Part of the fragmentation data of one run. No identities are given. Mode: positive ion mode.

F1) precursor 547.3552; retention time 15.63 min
208.077(0.022) | 404.299(0.043) | 486.200(0.024) | 487.355(0.232) | 488.398(0.037) | 489.241(0.031) | 502.927(0.028) | 505.283(0.218) | 529.455(0.129) | 530.394(1.000)

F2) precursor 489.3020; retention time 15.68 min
319.106(0.029) | 320.112(0.052) | 321.115(0.067) | 370.274(0.018) | 375.171(0.111) | 376.176(0.601) | 377.178(1.000) | 415.202(0.051) | 432.237(0.104) | 433.241(0.412)

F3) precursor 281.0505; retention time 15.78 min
123.018(0.058) | 149.116(0.033) | 155.063(0.042) | 165.180(0.041) | 223.167(0.041) | 235.220(0.054) | 245.243(0.377) | 246.236(0.172) | 263.223(1.000) | 264.232(0.361)

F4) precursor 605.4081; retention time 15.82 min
247.249(0.022) | 265.309(0.090) | 267.313(0.030) | 509.302(0.095) | 531.613(0.034) | 545.607(0.041) | 546.461(0.200) | 547.411(1.000) | 587.315(0.030) | 588.377(0.032)

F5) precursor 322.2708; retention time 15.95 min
137.034(0.073) | 150.042(0.115) | 179.073(0.098) | 262.185(0.082) | 266.088(0.109) | 286.207(0.111) | 292.116(0.176) | 303.271(0.190) | 304.278(1.000) | 305.229(0.613)

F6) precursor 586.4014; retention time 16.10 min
431.300(0.110) | 487.362(1.000) | 525.276(0.084) | 526.315(0.657) | 527.367(0.081) | 544.332(0.114) | 545.324(0.161) | 563.199(0.136) | 568.522(0.193) | 569.382(0.211)

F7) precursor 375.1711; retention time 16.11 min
263.047(0.459) | 319.110(1.000) | 375.173(0.592)

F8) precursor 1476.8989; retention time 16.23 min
531.518(0.059) | 873.990(0.112) | 1079.641(0.125) | 1330.685(0.074) | 1391.652(0.156) | 1393.382(0.139) | 1394.805(0.076) | 1445.569(0.122) | 1458.979(0.161) | 1476.912(1.000)

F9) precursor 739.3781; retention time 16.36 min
531.504(0.547) | 545.462(0.861) | 619.257(0.388) | 641.673(1.000) | 679.276(0.565) | 680.733(0.302) | 681.430(0.372) | 695.464(0.358) | 721.635(0.877) | 722.589(0.550)

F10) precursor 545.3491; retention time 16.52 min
167.927(0.018) | 208.039(0.013) | 335.301(0.020) | 403.371(0.024) | 441.459(0.019) | 459.391(0.017) | 485.298(0.167) | 486.384(0.037) | 528.538(0.065) | 529.449(1.000)

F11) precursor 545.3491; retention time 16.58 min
103.069(0.018) | 104.107(0.447) | 105.111(0.066) | 125.000(0.026) | 184.074(1.000) | 185.077(0.212) | 203.252(0.021) | 469.920(0.018) | 495.316(0.019) | 527.332(0.084)

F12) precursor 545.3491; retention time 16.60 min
167.985(0.057) | 183.968(0.193) | 184.991(0.035) | 485.251(1.000) | 486.189(0.048) | 487.224(0.046) | 503.361(0.025) | 526.420(0.105) | 527.353(0.730) | 528.276(0.084)

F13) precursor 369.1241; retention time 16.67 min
141.117(0.248) | 291.162(0.511) | 297.267(0.368) | 309.262(0.210) | 313.135(0.274) | 327.192(0.634) | 333.234(0.253) | 350.435(0.199) | 351.275(1.000) | 352.358(0.225)

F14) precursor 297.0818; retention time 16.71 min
151.091(0.012) | 219.095(0.054) | 237.141(0.011) | 251.179(0.017) | 261.226(0.063) | 262.295(0.017) | 278.344(0.014) | 279.209(0.316) | 280.338(0.077) | 281.067(1.000)

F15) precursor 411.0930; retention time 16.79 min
217.012(0.163) | 351.363(0.098) | 354.278(1.000) | 355.271(0.304) | 392.323(0.418) | 393.388(0.546) | 394.394(0.084) | 395.342(0.361) | 396.395(0.266) | 402.971(0.093)

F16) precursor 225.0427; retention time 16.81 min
95.065(0.080) | 123.042(0.132) | 151.074(0.098) | 179.146(0.135) | 183.049(0.085) | 189.092(0.080) | 197.203(0.117) | 207.101(1.000) | 208.956(0.726) | 211.074(0.091)

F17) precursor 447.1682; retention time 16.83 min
141.069(0.059) | 215.127(0.114) | 223.031(0.101) | 259.037(0.149) | 271.197(0.162) | 279.100(0.281) | 289.154(0.053) | 335.161(1.000) | 391.147(0.909) | 429.370(0.063)

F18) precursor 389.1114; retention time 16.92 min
123.042(0.531) | 123.080(1.000) | 128.953(0.790) | 154.156(0.471) | 164.920(0.501) | 233.730(0.500) | 269.246(0.946) | 333.098(0.496) | 345.310(0.592) | 371.292(0.545)

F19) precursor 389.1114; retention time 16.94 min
123.012(0.105) | 267.114(0.088) | 269.248(0.263) | 277.218(0.104) | 329.170(0.208) | 331.146(0.153) | 333.211(0.279) | 371.366(1.000) | 372.310(0.227) | 380.771(0.161)

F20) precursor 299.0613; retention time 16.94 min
90.111(0.141) | 128.897(0.146) | 158.039(0.161) | 245.225(0.227) | 263.237(0.207) | 264.242(0.201) | 270.280(1.000) | 271.284(0.492) | 280.264(0.413) | 281.247(0.264)

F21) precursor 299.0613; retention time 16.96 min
125.105(0.027) | 245.213(0.047) | 246.195(0.116) | 263.211(0.152) | 264.235(0.324) | 270.306(0.053) | 280.235(0.224) | 281.248(1.000) | 282.226(0.377) | 283.051(0.067)

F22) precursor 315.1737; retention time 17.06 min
117.023(1.000) | 121.020(0.029) | 193.053(0.148) | 195.096(0.053) | 219.153(0.017) | 237.160(0.014) | 297.228(0.106)

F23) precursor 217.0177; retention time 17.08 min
121.107(0.175) | 133.030(0.221) | 147.071(0.487) | 155.052(0.639) | 157.017(1.000) | 161.079(0.487) | 173.188(0.685) | 175.047(0.640) | 175.932(0.755) | 199.010(0.761)

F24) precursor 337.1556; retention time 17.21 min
95.069(0.021) | 95.086(0.040) | 123.117(0.038) | 135.081(0.049) | 137.096(0.029) | 253.256(0.021) | 291.270(0.022) | 302.984(0.019) | 319.263(0.057) | 337.156(1.000)

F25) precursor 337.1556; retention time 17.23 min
183.150(0.077) | 215.138(0.069) | 223.106(0.075) | 249.206(0.078) | 277.214(0.135) | 279.228(0.075) | 281.251(0.119) | 291.291(0.090) | 301.324(0.183) | 319.247(1.000)

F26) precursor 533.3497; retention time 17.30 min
194.954(0.529) | 441.390(0.389) | 448.929(0.198) | 473.434(0.207) | 475.283(0.208) | 477.385(0.385) | 488.447(0.599) | 515.480(1.000) | 516.388(0.473) | 524.978(0.635)

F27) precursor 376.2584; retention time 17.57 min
236.138(0.120) | 291.117(0.239) | 292.220(0.252) | 293.255(0.397) | 316.195(0.180) | 317.080(0.118) | 319.123(0.302) | 320.131(1.000) | 358.319(0.916) | 359.328(0.862)

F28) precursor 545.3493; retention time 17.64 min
149.188(0.382) | 184.073(1.000) | 508.108(0.533) | 519.885(0.481)

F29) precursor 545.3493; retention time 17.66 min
315.276(0.161) | 441.361(0.209) | 460.326(0.233) | 463.305(0.227) | 469.293(0.247) | 485.346(0.434) | 487.312(0.818) | 509.372(0.227) | 527.294(1.000) | 528.365(0.874)

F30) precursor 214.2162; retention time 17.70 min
114.088(0.286) | 123.101(0.140) | 154.118(0.165) | 157.147(0.268) | 158.054(0.392) | 171.176(0.199) | 172.161(0.158) | 179.171(0.282) | 196.227(0.701) | 197.176(1.000)

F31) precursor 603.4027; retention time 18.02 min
313.237(0.080) | 321.341(0.031) | 518.392(0.431) | 519.342(0.024) | 527.409(0.026) | 544.387(0.033) | 545.407(1.000) | 558.531(0.027) | 585.471(0.081) | 586.593(0.074)

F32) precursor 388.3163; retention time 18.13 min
269.227(0.227) | 304.151(0.064) | 315.090(0.121) | 328.377(0.105) | 330.158(0.084) | 333.108(0.049) | 346.658(0.075) | 370.246(0.227) | 371.331(1.000) | 380.085(0.085)

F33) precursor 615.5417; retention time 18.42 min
140.144(0.193) | 348.288(0.011) | 364.282(0.018) | 460.413(0.053) | 461.417(0.011) | 475.400(0.015) | 476.408(0.095) | 502.419(0.049) | 503.418(0.111) | 615.543(1.000)

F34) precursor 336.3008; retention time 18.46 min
147.117(0.223) | 196.188(0.178) | 234.085(0.168) | 273.243(0.733) | 276.252(0.299) | 281.138(0.293) | 291.213(0.338) | 294.261(0.195) | 318.262(1.000) | 319.293(0.281)

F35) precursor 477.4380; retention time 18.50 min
128.954(0.425) | 137.000(0.346) | 155.010(0.723) | 243.136(0.450) | 250.214(1.000) | 341.302(0.287) | 393.090(0.487) | 417.862(0.314) | 419.255(0.325) | 459.386(0.275)

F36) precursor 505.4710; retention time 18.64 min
261.255(0.050) | 278.284(0.153) | 363.293(0.057) | 364.351(0.389) | 445.324(0.093) | 447.400(0.103) | 449.461(0.043) | 469.709(0.060) | 487.512(0.706) | 488.392(1.000)

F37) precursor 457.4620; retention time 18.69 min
228.186(0.526) | 229.182(1.000) | 230.167(0.620) | 372.204(0.039) | 383.325(0.035) | 397.121(0.027) | 399.278(0.039) | 415.230(0.031) | 439.287(0.124) | 440.371(0.060)

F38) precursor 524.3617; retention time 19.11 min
184.006(1.000) | 185.027(0.323) | 186.003(0.217) | 339.342(0.040) | 464.458(0.033) | 478.366(0.024) | 496.472(0.024) | 504.394(0.034) | 506.437(0.981) | 507.459(0.046)

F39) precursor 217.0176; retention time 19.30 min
119.112(0.090) | 133.095(0.128) | 149.164(0.094) | 154.959(0.533) | 157.045(1.000) | 173.117(0.590) | 174.977(0.293) | 175.994(0.408) | 189.119(0.126) | 199.103(0.516)

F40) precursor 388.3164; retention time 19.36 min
235.165(0.138) | 272.283(0.089) | 273.219(0.080) | 314.209(0.083) | 330.392(0.136) | 332.167(0.112) | 353.122(0.079) | 370.256(0.521) | 371.283(1.000) | 372.278(0.105)

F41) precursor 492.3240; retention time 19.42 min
184.095(0.017) | 406.963(0.027) | 419.344(0.021) | 430.677(0.016) | 433.228(0.028) | 436.196(0.044) | 456.392(0.023) | 473.407(0.023) | 474.511(0.234) | 475.337(1.000)

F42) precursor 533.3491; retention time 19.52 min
431.306(0.141) | 473.400(0.449) | 475.446(0.154) | 477.354(0.190) | 487.344(0.343) | 488.546(0.295) | 497.568(0.192) | 515.476(1.000) | 516.496(0.268) | 525.009(0.331)

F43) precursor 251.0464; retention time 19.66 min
123.084(0.135) | 149.012(0.071) | 151.121(0.065) | 163.094(0.078) | 167.133(0.155) | 191.127(0.092) | 195.019(0.073) | 215.233(0.121) | 232.210(0.138) | 233.159(1.000)

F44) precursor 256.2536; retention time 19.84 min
129.032(0.040) | 136.037(0.041) | 143.107(0.040) | 185.124(0.037) | 219.175(0.069) | 220.181(0.608) | 221.170(0.418) | 237.281(0.038) | 238.201(1.000) | 239.191(0.852)

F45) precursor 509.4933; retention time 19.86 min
220.191(0.028) | 238.192(0.035) | 239.164(0.023) | 254.251(0.505) | 255.260(1.000) | 256.249(0.513) | 422.401(0.025) | 449.292(0.022) | 491.424(0.051) | 492.416(0.032)

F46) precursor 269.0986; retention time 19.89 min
109.137(0.090) | 123.092(0.115) | 137.007(0.072) | 149.098(0.119) | 163.081(0.079) | 177.128(0.071) | 193.166(0.086) | 233.206(0.515) | 251.225(1.000) | 252.299(0.094)

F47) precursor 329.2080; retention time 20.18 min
207.170(0.440) | 233.046(0.278) | 251.015(0.643) | 253.013(0.597) | 255.146(0.291) | 267.313(0.197) | 269.220(0.165) | 273.181(0.167) | 311.214(1.000) | 312.187(0.193)

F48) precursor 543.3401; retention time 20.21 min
208.121(0.067) | 215.128(0.419) | 224.941(0.065) | 263.867(0.070) | 283.264(0.342) | 284.269(0.111) | 316.169(1.000) | 337.157(0.078) | 431.099(0.108) | 487.163(0.445)

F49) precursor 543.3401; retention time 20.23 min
283.307(0.159) | 315.162(1.000) | 316.255(0.682) | 458.312(0.150) | 483.439(0.217) | 485.437(0.338) | 487.294(0.615) | 525.409(0.447) | 526.388(0.267) | 535.065(0.247)

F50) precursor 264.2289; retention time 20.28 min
135.011(0.589) | 149.045(0.316) | 150.098(0.167) | 166.161(0.230) | 175.105(0.516) | 176.144(0.256) | 194.168(0.177) | 208.242(0.170) | 245.228(0.791) | 246.177(1.000)

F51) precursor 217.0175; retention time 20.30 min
111.093(0.121) | 115.030(0.095) | 155.091(0.501) | 157.007(1.000) | 158.137(0.096) | 161.134(0.150) | 173.126(0.513) | 175.124(0.181) | 175.985(0.211) | 199.111(0.563)

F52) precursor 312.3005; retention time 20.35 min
186.005(0.042) | 252.266(0.064) | 256.157(0.058) | 267.233(0.051) | 270.196(0.057) | 276.294(0.131) | 284.255(1.000) | 285.229(0.049) | 294.233(0.447) | 295.243(0.202)

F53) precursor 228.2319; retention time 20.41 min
88.051(0.193) | 101.955(0.370) | 128.121(0.340) | 168.095(0.242) | 169.054(0.141) | 170.049(0.266) | 186.144(0.159) | 193.153(0.368) | 210.091(1.000) | 211.091(0.458)

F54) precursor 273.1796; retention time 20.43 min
135.079(0.265) | 199.142(0.127) | 203.111(0.145) | 213.126(0.144) | 217.161(0.758) | 229.189(0.139) | 231.215(0.151) | 245.288(0.130) | 255.238(1.000) | 273.176(0.227)

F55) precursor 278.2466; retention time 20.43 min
95.085(0.023) | 109.101(0.021) | 123.117(0.031) | 137.132(0.022) | 149.133(0.025) | 163.149(0.020) | 177.162(0.018) | 243.211(0.116) | 261.221(0.327) | 278.250(1.000)

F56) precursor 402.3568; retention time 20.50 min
283.263(1.000) | 402.359(0.591)

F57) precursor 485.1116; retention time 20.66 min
132.957(1.000) | 146.992(0.085) | 168.953(0.160) | 187.086(0.070) | 242.189(0.323) | 243.165(0.485) | 333.101(0.144) | 335.155(0.086) | 351.154(0.334) | 467.335(0.158)

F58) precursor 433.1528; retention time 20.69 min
158.987(0.025) | 215.073(0.106) | 222.969(0.066) | 244.929(0.075) | 271.169(0.110) | 279.062(0.287) | 320.981(0.251) | 335.132(0.865) | 377.071(1.000) | 433.156(0.262)

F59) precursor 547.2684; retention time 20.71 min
221.002(0.086) | 461.733(0.095) | 487.365(0.138) | 489.225(0.161) | 490.275(0.235) | 491.335(1.000) | 501.302(0.069) | 528.559(0.135) | 529.426(0.574) | 530.376(0.229)

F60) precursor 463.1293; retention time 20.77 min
255.102(0.249) | 297.136(0.151) | 403.391(0.240) | 405.386(0.181) | 419.387(0.137) | 420.367(0.239) | 427.345(0.197) | 444.372(0.307) | 445.392(1.000) | 446.221(0.645)

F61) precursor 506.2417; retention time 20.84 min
128.954(0.295) | 184.074(0.391) | 230.085(0.210) | 264.987(0.227) | 342.009(0.213) | 365.305(1.000) | 377.090(0.260) | 420.174(0.208) | 446.210(0.306) | 447.267(0.233)

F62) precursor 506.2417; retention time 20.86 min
265.212(0.011) | 365.316(0.057) | 419.378(0.011) | 421.180(0.013) | 433.129(0.027) | 446.336(0.052) | 447.445(0.020) | 448.373(0.010) | 487.482(0.051) | 489.094(1.000)

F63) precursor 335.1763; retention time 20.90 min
123.098(0.113) | 205.109(0.094) | 223.012(0.188) | 243.231(0.462) | 265.315(0.098) | 271.303(0.344) | 277.068(0.198) | 279.106(1.000) | 299.321(0.125) | 317.282(0.599)

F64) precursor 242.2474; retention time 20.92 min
83.118(0.131) | 88.059(1.000) | 102.095(0.742) | 116.054(0.396) | 149.197(0.126) | 172.191(0.123) | 186.175(0.177) | 196.154(0.141) | 206.208(0.183) | 207.128(0.127)

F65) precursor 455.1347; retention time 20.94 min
375.305(0.219) | 381.372(0.196) | 395.265(0.379) | 397.443(0.295) | 399.354(0.163) | 419.407(0.195) | 436.445(0.446) | 437.453(1.000) | 438.417(0.272) | 446.993(0.640)

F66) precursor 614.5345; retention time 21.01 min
140.041(0.053) | 363.264(0.024) | 460.403(0.135) | 461.530(0.025) | 475.449(0.298) | 476.451(0.054) | 501.535(0.105) | 502.439(1.000) | 503.453(0.200) | 597.524(0.068)

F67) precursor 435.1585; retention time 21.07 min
125.000(0.104) | 147.117(0.040) | 184.074(0.096) | 244.998(0.126) | 246.001(0.058) | 321.029(0.039) | 322.032(0.060) | 378.095(0.142) | 379.097(0.061) | 435.160(1.000)

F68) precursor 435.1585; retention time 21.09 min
280.083(0.224) | 320.995(0.149) | 322.065(0.256) | 323.073(0.220) | 335.262(0.182) | 337.196(0.596) | 377.134(0.184) | 378.093(0.768) | 379.110(1.000) | 417.348(0.332)

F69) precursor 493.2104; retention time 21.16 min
419.354(0.157) | 431.297(0.158) | 433.359(0.511) | 434.526(0.102) | 435.448(0.142) | 436.446(0.070) | 437.208(0.251) | 458.491(0.067) | 475.293(1.000) | 476.416(0.254)

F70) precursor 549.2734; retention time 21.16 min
104.107(0.355) | 184.073(1.000) | 185.077(0.101) | 207.999(0.234) | 342.307(0.091) | 443.259(0.064) | 444.257(0.114) | 461.262(0.188) | 462.268(0.491) | 494.743(0.061)

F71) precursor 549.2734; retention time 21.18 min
184.025(0.255) | 434.305(0.086) | 444.444(0.299) | 462.481(0.135) | 489.521(0.132) | 491.530(0.107) | 513.509(0.102) | 530.580(0.115) | 531.467(1.000) | 532.536(0.146)

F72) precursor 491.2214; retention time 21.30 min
378.070(0.321) | 379.129(0.441) | 403.377(0.076) | 431.347(0.049) | 432.367(0.052) | 433.315(0.175) | 434.206(0.259) | 435.132(1.000) | 436.070(0.051) | 473.325(0.371)

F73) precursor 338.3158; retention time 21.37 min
212.130(0.233) | 226.050(0.156) | 240.272(0.120) | 268.268(0.164) | 278.231(0.136) | 282.264(0.213) | 296.342(0.364) | 310.293(0.134) | 320.379(1.000) | 321.361(0.416)

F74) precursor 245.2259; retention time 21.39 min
147.050(0.594) | 148.049(0.542) | 161.068(0.783) | 162.082(0.824) | 163.083(0.565) | 164.076(0.518) | 175.098(0.853) | 176.105(1.000) | 189.129(0.490) | 190.122(0.736)

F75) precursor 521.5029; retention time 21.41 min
183.962(0.044) | 242.165(0.165) | 245.244(0.053) | 263.159(0.133) | 280.175(1.000) | 349.349(0.047) | 461.319(0.062) | 463.423(0.037) | 503.437(0.167) | 504.427(0.194)

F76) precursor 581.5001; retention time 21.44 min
184.202(0.105) | 496.425(0.103) | 521.338(0.383) | 522.328(0.172) | 523.401(0.132) | 525.361(0.135) | 563.417(0.493) | 564.329(0.859) | 565.346(0.104) | 581.497(1.000)

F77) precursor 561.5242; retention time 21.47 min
245.216(0.063) | 246.257(0.078) | 263.213(0.079) | 264.239(0.151) | 265.245(0.088) | 280.255(0.553) | 281.263(1.000) | 282.279(0.570) | 461.466(0.052) | 543.723(0.052)

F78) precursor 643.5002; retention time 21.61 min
377.254(0.014) | 378.262(0.011) | 445.316(0.112) | 475.313(0.021) | 489.378(0.031) | 501.377(0.015) | 531.376(0.431) | 557.440(0.076) | 587.437(0.005) | 643.501(1.000)

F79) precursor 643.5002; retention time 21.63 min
377.309(0.014) | 378.307(0.046) | 445.460(0.126) | 475.361(0.032) | 489.459(0.029) | 501.530(0.034) | 531.439(1.000) | 557.636(0.119) | 613.553(0.014) | 625.707(0.014)

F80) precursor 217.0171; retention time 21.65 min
119.057(0.442) | 133.032(1.000) | 147.083(0.830) | 155.125(0.114) | 157.054(0.279) | 161.100(0.515) | 173.087(0.158) | 175.057(0.279) | 176.031(0.131) | 199.058(0.284)

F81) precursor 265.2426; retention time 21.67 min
109.046(0.118) | 110.052(0.113) | 124.040(0.110) | 149.067(0.101) | 150.076(0.129) | 164.101(0.134) | 165.091(0.114) | 166.084(0.102) | 246.218(0.961) | 247.208(1.000)

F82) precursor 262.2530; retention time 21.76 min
95.084(0.110) | 109.026(0.130) | 123.050(0.141) | 135.017(0.096) | 137.047(0.090) | 149.061(0.099) | 163.132(0.125) | 165.111(0.081) | 175.175(0.097) | 245.212(1.000)

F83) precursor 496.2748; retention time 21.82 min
183.979(0.254) | 216.925(0.500) | 302.187(0.429) | 436.424(0.076) | 438.373(0.070) | 440.170(0.054) | 477.542(0.079) | 478.360(1.000) | 479.448(0.371) | 488.040(0.081)

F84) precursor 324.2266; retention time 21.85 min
198.176(0.195) | 226.222(0.170) | 240.248(0.200) | 254.261(0.192) | 268.206(0.291) | 282.320(0.169) | 288.292(0.128) | 296.366(0.163) | 306.330(1.000) | 307.211(0.254)

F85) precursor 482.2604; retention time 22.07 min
104.107(1.000) | 125.000(0.025) | 133.086(0.013) | 167.980(0.311) | 184.073(0.137) | 400.210(0.012) | 421.209(0.793) | 421.267(0.018) | 439.220(0.025) | 482.260(0.853)

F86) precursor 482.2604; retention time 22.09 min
104.030(0.198) | 167.897(0.109) | 400.372(0.019) | 421.211(1.000) | 422.271(0.105) | 424.455(0.021) | 439.401(0.022) | 463.688(0.024) | 464.427(0.109) | 465.462(0.147)

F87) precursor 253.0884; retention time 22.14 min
59.083(0.149) | 111.092(0.126) | 123.027(0.124) | 151.142(0.184) | 193.097(0.389) | 195.151(0.456) | 196.224(0.197) | 211.073(0.529) | 217.231(0.183) | 235.233(1.000)

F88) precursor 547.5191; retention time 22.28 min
245.194(0.068) | 251.222(0.014) | 263.250(0.135) | 268.234(0.354) | 280.257(1.000) | 281.036(0.012) | 443.416(0.013) | 489.427(0.012) | 529.627(0.030) | 530.493(0.021)

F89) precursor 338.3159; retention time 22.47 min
95.086(0.752) | 109.101(0.667) | 128.953(0.554) | 133.946(0.499) | 172.007(0.503) | 212.202(0.558) | 282.315(0.724) | 296.331(1.000) | 320.190(0.546) | 321.317(0.520)

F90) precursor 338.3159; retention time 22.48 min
184.132(0.109) | 212.191(0.158) | 240.235(0.101) | 254.088(0.101) | 278.139(0.130) | 279.330(0.150) | 296.323(0.135) | 302.353(0.150) | 320.324(1.000) | 321.331(0.383)

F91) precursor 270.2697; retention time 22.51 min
137.077(0.018) | 151.100(0.022) | 171.180(0.021) | 185.208(0.018) | 186.165(0.021) | 233.211(0.058) | 234.252(0.075) | 235.245(0.481) | 252.210(0.147) | 253.255(1.000)

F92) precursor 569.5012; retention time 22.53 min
302.310(0.369) | 465.404(0.552) | 483.333(0.836) | 484.246(0.236) | 485.160(0.344) | 509.377(0.421) | 510.616(0.245) | 511.547(0.510) | 551.373(1.000) | 552.472(0.844)

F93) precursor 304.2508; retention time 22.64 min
173.096(0.190) | 174.100(0.114) | 177.091(0.065) | 178.094(0.042) | 188.116(0.015) | 201.128(0.964) | 202.131(1.000) | 219.138(0.047) | 220.141(0.049) | 286.229(0.019)

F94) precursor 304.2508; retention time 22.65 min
173.015(0.032) | 189.077(0.082) | 201.082(0.472) | 202.060(0.488) | 203.089(0.092) | 219.132(0.044) | 220.057(0.045) | 269.173(0.224) | 286.275(0.158) | 287.201(1.000)

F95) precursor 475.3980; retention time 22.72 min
209.109(0.046) | 321.303(0.270) | 322.271(0.020) | 363.270(1.000) | 364.230(0.065) | 403.388(0.105) | 419.270(0.029) | 457.439(0.027) | 460.415(0.200) | 461.415(0.025)

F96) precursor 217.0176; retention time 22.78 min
114.941(0.150) | 133.044(0.194) | 134.983(0.138) | 154.988(0.484) | 157.079(1.000) | 158.103(0.156) | 173.031(0.324) | 176.027(0.327) | 189.075(0.162) | 199.157(0.610)

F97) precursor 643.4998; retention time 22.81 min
140.107(0.180) | 378.262(0.208) | 445.316(1.000) | 475.315(0.348) | 489.379(0.133) | 490.386(0.100) | 501.379(0.142) | 531.376(0.309) | 557.441(0.688) | 643.495(0.338)

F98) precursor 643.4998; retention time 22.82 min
378.268(0.249) | 445.359(0.155) | 475.323(0.212) | 490.439(0.394) | 501.504(0.089) | 531.380(1.000) | 557.514(0.799) | 587.445(0.223) | 613.542(0.350) | 625.509(0.095)

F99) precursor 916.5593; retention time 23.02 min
245.226(0.013) | 263.237(0.016) | 337.024(0.021) | 393.087(0.065) | 469.117(0.014) | 525.180(0.215) | 581.243(1.000) | 637.306(0.310)

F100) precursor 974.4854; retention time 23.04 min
407.358(0.058) | 581.290(0.089) | 637.406(1.000) | 638.350(0.072) | 654.444(0.050) | 656.685(0.111) | 659.522(0.091) | 769.537(0.059) | 825.668(0.086) | 930.470(0.053)

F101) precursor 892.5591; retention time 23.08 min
256.264(0.136) | 337.024(0.020) | 393.087(0.064) | 469.121(0.014) | 525.180(0.243) | 581.244(1.000) | 637.306(0.292)

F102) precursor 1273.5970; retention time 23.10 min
337.114(0.012) | 469.203(0.035) | 470.292(0.018) | 525.263(0.169) | 526.268(0.123) | 581.345(0.415) | 582.338(0.333) | 637.420(1.000) | 638.412(0.985) | 639.403(0.014)

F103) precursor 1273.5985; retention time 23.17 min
337.026(0.040) | 393.087(0.117) | 450.522(0.022) | 469.109(0.028) | 525.180(0.231) | 581.243(1.000) | 596.348(0.023) | 637.305(0.252) | 1056.891(0.021) | 1103.077(0.027)

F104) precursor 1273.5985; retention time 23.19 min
469.168(0.022) | 525.228(0.136) | 581.308(0.392) | 637.363(1.000)

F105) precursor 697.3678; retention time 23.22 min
337.024(0.042) | 393.088(0.088) | 469.115(0.020) | 505.128(0.011) | 525.181(0.270) | 581.243(1.000) | 637.306(0.219) | 659.289(0.096) | 660.288(0.019) | 681.124(0.012)

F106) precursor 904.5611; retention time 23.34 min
266.990(0.016) | 268.264(0.032) | 337.025(0.021) | 393.087(0.073) | 469.119(0.017) | 525.180(0.236) | 581.243(1.000) | 637.306(0.293) | 649.301(0.010) | 844.271(0.028)

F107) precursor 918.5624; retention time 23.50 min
264.224(0.017) | 280.275(0.055) | 281.187(0.078) | 282.210(0.043) | 581.266(0.021) | 637.393(0.396) | 638.393(0.915) | 639.390(1.000) | 659.390(0.016) | 831.756(0.028)

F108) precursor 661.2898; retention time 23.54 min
322.042(0.157) | 475.256(0.173) | 603.228(0.153) | 643.405(1.000) | 644.489(0.253)

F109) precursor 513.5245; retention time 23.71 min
169.972(0.042) | 256.264(0.581) | 257.267(1.000) | 258.271(0.492) | 280.833(0.033) | 288.956(0.033) | 367.394(0.034) | 425.269(0.033) | 442.360(0.034) | 457.144(0.034)

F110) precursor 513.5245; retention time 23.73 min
256.250(0.513) | 257.265(1.000) | 258.261(0.539) | 453.427(0.016) | 495.344(0.031) | 496.355(0.033)

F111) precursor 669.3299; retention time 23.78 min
181.026(0.224) | 245.094(0.082) | 283.110(0.134) | 313.120(0.303) | 369.183(1.000) | 383.199(0.036) | 501.146(0.041) | 557.207(0.541) | 613.269(0.793) | 669.332(0.304)

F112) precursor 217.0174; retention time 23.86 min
109.127(0.108) | 135.181(0.123) | 155.038(0.589) | 157.062(0.953) | 161.098(0.110) | 173.069(0.523) | 175.144(0.166) | 176.015(0.256) | 194.041(0.117) | 199.062(1.000)

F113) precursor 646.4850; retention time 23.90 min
475.427(0.127) | 492.358(0.096) | 534.380(1.000) | 535.490(0.068) | 541.472(0.145) | 574.511(0.039) | 599.531(0.236) | 600.545(0.038) | 628.407(0.052) | 631.489(0.267)

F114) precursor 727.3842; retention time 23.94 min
553.370(0.018) | 629.683(0.030) | 642.699(0.035) | 651.424(0.021) | 659.484(0.023) | 667.389(0.062) | 669.341(1.000) | 684.486(0.018) | 709.506(0.102) | 710.616(0.022)

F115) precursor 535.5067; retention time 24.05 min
256.276(0.189) | 268.257(0.406) | 278.335(0.093) | 279.263(0.194) | 280.240(0.412) | 475.465(0.116) | 503.165(0.204) | 517.482(0.306) | 518.921(0.496) | 527.082(1.000)

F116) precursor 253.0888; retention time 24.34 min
59.082(0.257) | 151.135(0.077) | 165.186(0.091) | 193.021(0.310) | 194.958(0.422) | 196.158(0.089) | 211.068(0.406) | 217.109(0.134) | 235.153(1.000) | 236.219(0.165)

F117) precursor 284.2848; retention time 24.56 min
150.105(0.024) | 164.122(0.030) | 171.134(0.022) | 178.170(0.024) | 213.213(0.028) | 227.252(0.027) | 248.283(0.583) | 249.253(0.063) | 266.274(1.000) | 267.247(0.124)

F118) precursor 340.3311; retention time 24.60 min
228.137(0.087) | 267.230(0.636) | 280.318(0.365) | 284.235(0.113) | 291.246(0.086) | 298.242(0.247) | 305.273(0.105) | 312.356(1.000) | 322.229(0.644) | 323.298(0.143)

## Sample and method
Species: Homo sapiens
Instrument: LTQ Orbitrap Velos
Time: 7 hours
Material: Calu-3 2B4 cells
Treatment: MERS-CoV delta16 mutant infection
Method: lipidomics, positive mode
Study: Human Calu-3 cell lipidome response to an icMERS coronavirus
